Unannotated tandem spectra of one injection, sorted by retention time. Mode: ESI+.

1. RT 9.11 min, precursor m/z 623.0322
623.0316 100
540.0054 96
477.9886 37
558.0159 35
393.9698 23
475.9937 22
455.9866 20
415.9730 15
413.9761 14
331.9542 12
541.0092 10
351.9594 8
457.9828 7
289.9426 6

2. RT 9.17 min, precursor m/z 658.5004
658.5021 100
546.3756 21
434.2509 15
547.3879 14
655.5687 9
656.4933 8
656.5734 7
544.3633 6
107.0880 6
227.0918 5
150.0923 5
168.0703 4

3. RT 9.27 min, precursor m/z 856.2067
856.2123 100
357.0704 37
355.0686 30
285.0101 27
356.0700 26
360.0292 21
373.0922 20
301.0616 19
358.0699 19
359.0316 18
223.0659 17
361.0184 17
167.0573 16
299.0658 15

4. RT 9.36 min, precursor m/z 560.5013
560.5000 100
264.2693 4
558.4583 4
139.0804 3
209.1136 3
343.1402 2
283.0686 2
477.0174 2

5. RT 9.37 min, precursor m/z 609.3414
609.3375 100
310.3124 19
324.2886 16
569.3897 15
607.4982 8
570.3884 7
457.2663 7
341.3121 7
308.2979 7
323.3105 6
327.3362 6
200.1028 5
458.2617 5
255.1734 4

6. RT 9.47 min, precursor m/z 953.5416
563.2250 100
619.2897 73
675.3522 54
731.4133 47
564.2286 38
415.1725 38
163.1119 28
732.4235 26
620.2936 24
149.0592 18
676.3626 17
205.1203 13
677.3708 10
767.3394 9

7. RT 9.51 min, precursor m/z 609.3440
609.3391 100
310.3031 7
324.2897 5
607.7026 4
569.4578 4
175.1464 3

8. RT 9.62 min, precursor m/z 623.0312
540.0059 100
623.0324 96
477.9898 37
558.0165 33
475.9920 23
455.9885 20
393.9716 19
413.9773 15
415.9726 13
541.0087 12
331.9535 9
457.9833 7
289.9430 7
351.9600 7

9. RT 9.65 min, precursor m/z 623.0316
623.0336 100
540.0063 96
477.9895 35
558.0182 32
475.9949 23
393.9705 23
455.9886 18
541.0101 15
413.9768 13
415.9722 11
331.9535 9
351.9596 8
457.9809 6
395.9629 5

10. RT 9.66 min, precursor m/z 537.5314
282.2787 100
280.2636 28
281.2996 14
299.3103 13
283.2821 13
279.2817 7
281.2682 6
125.0970 5
300.3055 4
175.0155 4
135.0818 3
298.2957 3
95.0839 3
159.1157 3

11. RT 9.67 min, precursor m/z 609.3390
609.3372 100
239.1437 15
310.3130 12
355.0640 12
195.1288 11
285.0055 10
141.0637 8
338.3268 8
139.1132 7

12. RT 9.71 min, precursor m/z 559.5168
559.5127 100
195.1202 8
557.4977 8
556.4587 6
185.0804 6
264.2717 6
199.0869 5
338.8971 5

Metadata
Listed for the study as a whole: Alouatta sara, Amazona leucocephala, apteryx mantelli, Arapaima gigas
Instrument: maXis
Sample: method: Kinetex Polar C18, qTOF maXis, positive mode; extract: methanol, 6x diluted
Title: FB-IIN-GNPS Bile acids animal extracts 88 pos
